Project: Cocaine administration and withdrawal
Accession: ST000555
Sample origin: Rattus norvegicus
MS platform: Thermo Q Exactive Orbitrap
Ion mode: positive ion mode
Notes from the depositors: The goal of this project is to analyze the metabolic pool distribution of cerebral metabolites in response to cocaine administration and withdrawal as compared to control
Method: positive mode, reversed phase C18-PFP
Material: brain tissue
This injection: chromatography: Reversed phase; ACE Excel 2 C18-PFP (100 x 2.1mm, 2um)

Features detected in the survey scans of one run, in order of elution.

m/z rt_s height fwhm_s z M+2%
393.2 129 3.1e4 3 - -
94.3 129 2.7e4 17 - -
258.9 129 5.3e4 3 - -
129.2 129 3.6e4 40 - -
316.2 130 7.0e4 2 1 -
251.2 131 4.8e4 2 - -
253.2 131 2.9e4 2 - -
416.1 132 1.0e5 2 1 -
300.4 132 7.8e4 2 - -
301.3 132 6.6e4 2 - -
304.2 132 4.8e4 2 - -
192.3 132 7.5e4 1 - -
436.0 132 6.9e4 2 1 26
377.7 132 6.3e4 1 1 19
193.3 132 4.3e4 1 - -
407.7 132 3.3e4 1 - -
370.3 132 3.2e4 1 - -
490.7 132 3.2e4 2 - -
271.1 132 2.8e4 2 - -
376.2 132 2.7e4 2 - -
213.0 133 9.5e4 2 - -
404.1 133 8.4e4 2 - -
372.1 133 3.0e4 3 - -
178.2 133 2.9e4 3 - -
836.1 133 2.9e4 3 - -
194.2 133 5.9e4 2 - -
403.0 133 4.8e4 2 - -
83.1 133 3.4e4 2 - -
318.0 133 3.0e4 3 - -
807.8 133 2.8e4 2 - -
925.5 133 2.7e4 3 - -
377.0 133 2.6e4 3 - -
354.2 133 8.1e4 2 - -
398.0 133 6.3e4 2 - -
820.3 133 4.9e4 1 - -
676.3 133 2.7e4 2 - -
430.9 134 8.2e4 2 - -
816.3 134 7.5e4 2 - -
223.2 134 7.0e4 2 - -
869.9 134 5.9e4 2 - -
372.9 134 5.6e4 3 - -
117.2 134 5.0e4 8 - -
320.2 134 3.5e4 2 - -
134.1 134 3.4e4 2 - -
536.2 134 2.7e4 3 - -
426.8 134 2.7e4 1 1 -
321.1 134 2.6e4 2 - -
281.2 134 7.5e4 2 - -
443.1 134 6.5e4 2 1 -
239.2 135 9.1e4 2 - -
261.2 135 8.5e4 2 - -
350.8 135 3.0e4 2 - -
526.1 135 2.5e4 4 - -
456.5 135 6.6e4 3 - -
457.4 135 6.1e4 2 1 -
164.1 135 5.3e4 4 - -
147.1 135 4.7e4 13 - -
295.1 136 6.6e4 2 - -
510.3 136 3.3e4 3 - -
494.8 136 9.0e4 2 - -
441.9 136 3.8e4 3 - -
464.9 137 1.0e5 3 - -
301.3 137 9.3e4 2 1 -
696.5 137 3.4e4 1 - -
368.0 138 1.1e5 3 - -
650.6 138 4.2e4 2 1 -
612.2 138 1.2e5 4 1 -
764.5 138 5.4e4 2 - -
481.9 139 7.8e4 2 - -
292.4 139 3.6e4 2 - -
582.3 140 5.5e4 2 1 19
253.3 140 3.5e4 4 - -
252.3 140 2.7e4 2 - -
300.4 140 8.4e4 2 - -
234.0 140 3.3e4 19 - -
695.8 140 2.7e4 2 - -
657.0 140 2.6e4 3 1 -
372.9 141 5.3e4 2 1 -
364.2 141 3.9e4 3 - -
476.3 141 2.9e4 3 - -
123.2 141 2.8e4 52 - -
306.2 141 7.8e4 2 1 -
206.1 141 6.1e4 3 - -
356.1 141 6.0e4 3 - -
460.1 141 3.5e4 3 1 -
242.9 141 2.6e4 3 - -
295.1 142 6.3e4 3 1 27
226.0 142 5.9e4 2 - -
479.9 142 3.3e4 3 - -
574.2 142 3.2e4 4 - -
571.9 142 2.8e4 2 - -
469.3 142 3.3e4 3 - -
510.5 142 2.8e4 3 - -
176.1 143 6.7e4 2 - -
172.1 143 6.3e4 3 - -
159.1 143 4.9e4 3 - -
488.0 143 3.8e4 2 1 30
173.1 143 3.6e4 20 - -
397.9 143 3.4e4 2 - -
177.1 143 3.0e4 18 - -
444.1 143 2.7e4 6 - -
446.0 143 2.6e4 3 - -
213.9 143 4.4e4 2 - -
137.2 143 4.2e4 3 - -
136.2 143 3.2e4 10 - -
120.2 143 2.9e4 19 - -
144.3 144 4.6e4 3 - -
440.9 144 4.1e4 3 - -
675.3 144 2.8e4 3 - -
95.5 144 9.9e4 5 - -
292.3 144 3.0e4 2 - -
146.2 144 1.2e5 3 - -
605.8 145 4.1e4 4 - -
703.9 145 4.0e4 3 - -
129.2 145 3.3e4 21 - -
563.4 145 2.7e4 2 - -
162.1 145 3.9e4 12 - -
454.7 145 3.5e4 4 - -
686.1 145 3.1e4 2 - -
262.1 146 9.9e4 2 1 -
526.8 146 9.0e4 3 - -
395.5 146 7.5e4 3 - -
626.6 147 1.1e5 2 1 -
625.9 147 9.8e4 2 - -
267.1 147 8.4e4 2 1 -
650.6 147 5.5e4 2 - -
976.2 147 5.4e4 2 - -
610.4 147 3.6e4 3 - -
184.1 147 3.1e4 18 - -
669.4 147 2.8e4 3 - -
413.1 147 8.2e4 2 1 -
794.9 148 1.0e5 2 1 -
283.2 148 7.9e4 2 - -
305.2 148 6.4e4 3 - -
545.3 148 2.9e4 3 1 -
794.3 148 1.2e5 1 - -
241.0 148 1.2e5 2 1 -
237.1 148 8.2e4 2 1 -
253.8 148 5.5e4 2 1 -
651.5 148 5.1e4 3 - -
576.9 148 4.1e4 3 - -
284.3 148 2.8e4 3 - -
261.2 149 1.0e5 2 - -
494.9 149 9.3e4 2 1 9
314.1 149 5.9e4 2 - -
160.2 149 3.1e4 19 - -
503.2 149 2.7e4 4 - -
571.3 149 1.1e5 2 - -
361.0 149 6.7e4 2 1 -
761.5 149 6.4e4 2 - -
457.3 149 5.2e4 2 - -
820.1 149 2.6e4 2 1 -
87.2 150 6.0e4 20 - -
440.2 150 5.8e4 3 - -
438.2 150 3.6e4 3 - -
360.1 150 7.7e4 3 - -
228.2 150 6.2e4 19 - -
488.4 150 3.5e4 3 - -
366.7 150 3.4e4 3 - -
80.3 150 2.7e4 19 - -
330.1 150 2.6e4 5 - -
369.0 150 2.6e4 2 - -
480.9 150 5.7e4 3 - -
218.1 150 5.3e4 3 - -
469.6 151 8.9e4 2 - -
307.1 151 3.8e4 3 - -
703.5 151 3.0e4 2 1 -
983.5 151 2.6e4 3 - -
398.2 151 3.1e4 6 - -
199.0 152 6.8e4 5 - -
179.2 152 4.9e4 2 - -
777.6 152 3.0e4 5 - -
305.1 152 2.5e4 3 - -
206.2 153 5.7e4 7 - -
214.0 153 5.5e4 2 - -
736.7 153 5.1e4 4 - -
797.3 153 5.0e4 2 - -
143.2 153 3.2e4 29 - -
219.1 153 2.7e4 15 - -
736.1 153 5.9e4 1 1 -
648.4 153 3.8e4 2 1 -
329.9 153 3.1e4 3 - -
517.0 153 3.0e4 3 - -
637.5 153 2.7e4 3 - -
662.8 153 2.7e4 3 - -
414.2 153 2.6e4 4 - -
192.2 153 8.7e4 2 1 -
593.3 153 7.7e4 2 1 -
597.7 153 6.9e4 2 - -
365.7 153 6.0e4 3 - -
249.2 153 5.6e4 13 - -
630.7 153 5.5e4 2 - -
299.9 153 5.4e4 3 - -
572.2 153 4.6e4 3 - -
435.9 153 3.5e4 3 - -
286.1 153 3.4e4 5 - -
349.2 153 3.2e4 3 - -
285.1 153 2.6e4 5 - -
230.1 153 2.6e4 6 - -
361.1 154 1.2e5 2 - -
557.7 154 1.1e5 2 1 -
535.9 154 1.1e5 2 - -
433.4 154 9.3e4 2 - -
439.9 154 8.7e4 2 - -
452.5 154 8.7e4 2 - -
362.2 154 5.7e4 2 - -
591.6 154 5.5e4 2 - -
438.9 154 5.5e4 2 - -
590.7 154 4.6e4 3 - -
528.2 154 4.3e4 3 - -
559.5 154 4.2e4 5 - -
381.1 154 4.2e4 2 - -
190.2 154 4.0e4 3 - -
348.2 154 3.6e4 2 - -
683.4 154 3.5e4 1 - -
741.8 154 3.5e4 4 1 -
634.2 154 3.3e4 5 - -
444.0 154 3.2e4 5 - -
803.6 154 3.2e4 5 - -
380.0 154 3.1e4 2 - -
611.4 154 2.8e4 6 - -
447.0 154 1.1e5 2 - -
442.3 154 9.7e4 4 - -
586.1 154 7.2e4 3 - -
451.9 154 7.1e4 3 - -
431.5 154 6.3e4 2 - -
357.2 154 5.5e4 3 - -
441.0 154 5.4e4 2 - -
648.0 154 5.2e4 2 1 -
434.1 154 4.7e4 3 - -
450.9 154 4.3e4 2 - -
542.1 154 4.1e4 2 - -
351.5 154 3.8e4 4 - -
389.0 154 3.6e4 2 - -
435.3 154 3.6e4 4 - -
272.1 154 3.3e4 4 - -
908.6 154 3.2e4 3 - -
265.2 154 3.1e4 3 - -
623.6 154 2.7e4 3 - -
588.0 154 2.5e4 3 - -
573.9 155 1.1e5 2 - -
374.9 155 1.1e5 2 1 -
167.3 155 1.1e5 3 - -
592.7 155 7.2e4 5 - -
445.7 155 7.0e4 3 - -
574.9 155 6.8e4 2 1 -
366.8 155 4.5e4 4 - -
455.1 155 3.4e4 4 - -
564.2 155 2.7e4 2 - -
652.9 155 7.8e4 3 1 20
591.1 155 7.8e4 4 - -
589.9 155 6.8e4 3 - -
573.1 155 5.7e4 3 - -
351.0 155 4.8e4 2 - -
588.9 155 4.7e4 3 - -
712.7 155 4.4e4 7 - -
608.3 155 2.8e4 5 - -
734.0 155 2.6e4 3 - -
606.9 156 1.0e5 2 - -
390.1 156 9.5e4 4 - -
576.9 156 7.4e4 2 - -
623.0 156 7.3e4 2 - -
110.2 156 5.9e4 2 - -
245.0 156 5.9e4 2 - -
481.2 156 5.5e4 5 - -
614.8 156 5.0e4 2 1 -
714.0 156 4.6e4 2 - -
605.0 156 4.4e4 2 - -
774.5 156 4.4e4 4 - -
274.0 156 4.3e4 3 - -
603.1 156 4.2e4 3 - -
707.4 156 4.0e4 3 - -
609.9 156 3.6e4 3 - -
422.1 156 3.5e4 2 - -
541.6 156 3.3e4 3 - -
596.3 156 3.3e4 3 - -
595.0 156 2.6e4 3 - -
399.0 156 8.2e4 4 - -
611.9 156 7.9e4 4 - -
316.0 156 5.7e4 3 - -
302.0 156 5.7e4 3 - -
658.4 156 4.8e4 4 - -
383.1 156 4.6e4 1 - -
657.4 156 4.3e4 2 - -
216.2 156 4.3e4 3 - -
645.7 156 4.2e4 5 - -
749.5 156 3.6e4 2 - -
706.3 156 3.3e4 3 - -
854.3 156 2.6e4 3 1 -
423.2 156 2.5e4 2 - -
523.9 157 8.9e4 5 1 -
217.1 157 7.5e4 4 - -
584.7 157 6.3e4 3 - -
948.2 157 4.1e4 2 - -
218.1 157 4.0e4 7 - -
318.9 157 3.4e4 3 - -
802.1 157 2.7e4 3 - -
318.1 157 2.7e4 4 - -
947.3 157 2.6e4 3 - -
612.3 157 6.5e4 3 1 -
607.4 157 6.1e4 1 - -
585.7 157 5.7e4 4 - -
400.1 157 4.0e4 5 - -
741.1 157 3.2e4 6 - -
626.6 157 3.0e4 2 - -
599.5 157 9.4e4 4 1 23
195.1 157 7.1e4 7 - -
610.7 157 6.8e4 2 - -
194.1 157 5.5e4 7 - -
158.2 157 4.5e4 2 - -
756.9 157 4.1e4 4 - -
762.9 157 4.0e4 3 1 -
486.2 157 2.8e4 4 - -
625.4 157 2.7e4 4 - -
703.3 157 2.7e4 4 - -
453.8 158 1.3e5 2 - -
755.5 158 1.1e5 3 1 -
663.4 158 5.8e4 2 - -
717.4 158 5.7e4 2 1 -
644.7 158 3.3e4 2 - -
566.5 158 3.2e4 4 - -
949.0 158 3.0e4 5 - -
311.2 158 5.7e4 2 - -
333.1 158 5.3e4 2 - -
956.2 158 5.3e4 3 - -
312.3 158 4.0e4 2 - -
884.1 158 3.7e4 4 - -
583.3 158 3.5e4 4 - -
413.3 159 9.9e4 3 - -
711.9 159 7.3e4 3 - -
966.4 159 3.9e4 3 - -
515.0 159 3.6e4 2 - -
582.8 159 2.8e4 2 - -
568.8 159 9.0e4 2 - -
569.7 159 7.9e4 2 1 -
580.2 159 6.3e4 2 - -
720.2 159 5.7e4 2 1 -
911.2 159 4.4e4 2 - -
899.8 159 4.0e4 2 - -
775.2 159 3.4e4 1 1 -
725.1 159 9.8e4 2 1 11
349.2 159 4.8e4 2 1 28
327.3 159 4.2e4 2 1 -
595.8 159 3.9e4 4 - -
834.7 159 3.1e4 6 - -
529.6 160 1.2e5 2 - -
526.3 160 3.9e4 3 1 -
209.1 160 1.0e5 2 - -
705.6 160 8.7e4 2 - -
295.2 160 7.5e4 2 1 -
706.4 160 7.4e4 2 1 -
530.3 160 6.3e4 4 - -
836.5 160 4.1e4 3 - -
700.4 160 3.2e4 3 - -
670.8 160 2.7e4 4 - -
195.9 161 1.2e5 7 - -
488.6 161 1.2e5 3 - -
375.1 161 1.0e5 2 1 -
671.2 161 4.4e4 4 - -
224.1 161 3.6e4 4 - -
651.0 161 6.7e4 3 - -
173.1 161 3.5e4 7 - -
565.7 161 2.9e4 2 - -
563.9 161 1.2e5 2 - -
95.2 161 7.4e4 12 - -
751.6 161 4.5e4 2 - -
403.3 161 4.3e4 2 - -
644.9 161 2.9e4 2 - -
587.9 162 4.3e4 3 - -
165.1 162 3.8e4 7 - -
674.2 162 1.1e5 2 1 -
212.2 162 6.7e4 4 - -
672.0 162 3.7e4 3 - -
771.3 162 3.6e4 2 - -
588.7 162 3.1e4 2 1 -
898.4 162 3.1e4 4 - -
680.5 162 2.7e4 2 - -
539.6 163 7.3e4 4 - -
657.8 163 3.8e4 2 - -
690.3 163 3.7e4 3 - -
732.7 163 3.5e4 2 - -
736.1 163 3.1e4 2 - -
267.2 163 2.9e4 4 - -
565.1 163 2.8e4 5 - -
451.9 163 7.6e4 2 - -
721.6 163 5.8e4 2 - -
723.3 163 2.9e4 2 - -
613.9 163 2.5e4 3 - -
724.4 163 5.0e4 2 - -
460.8 163 3.9e4 2 - -
975.4 163 3.5e4 2 - -
635.9 163 3.1e4 3 - -
113.3 163 2.8e4 11 - -
902.5 163 2.7e4 2 - -
329.5 163 2.6e4 8 - -
289.2 163 2.6e4 6 - -
941.0 163 2.6e4 3 - -
259.8 164 1.1e5 2 - -
939.6 164 9.1e4 4 - -
231.6 164 8.9e4 2 - -
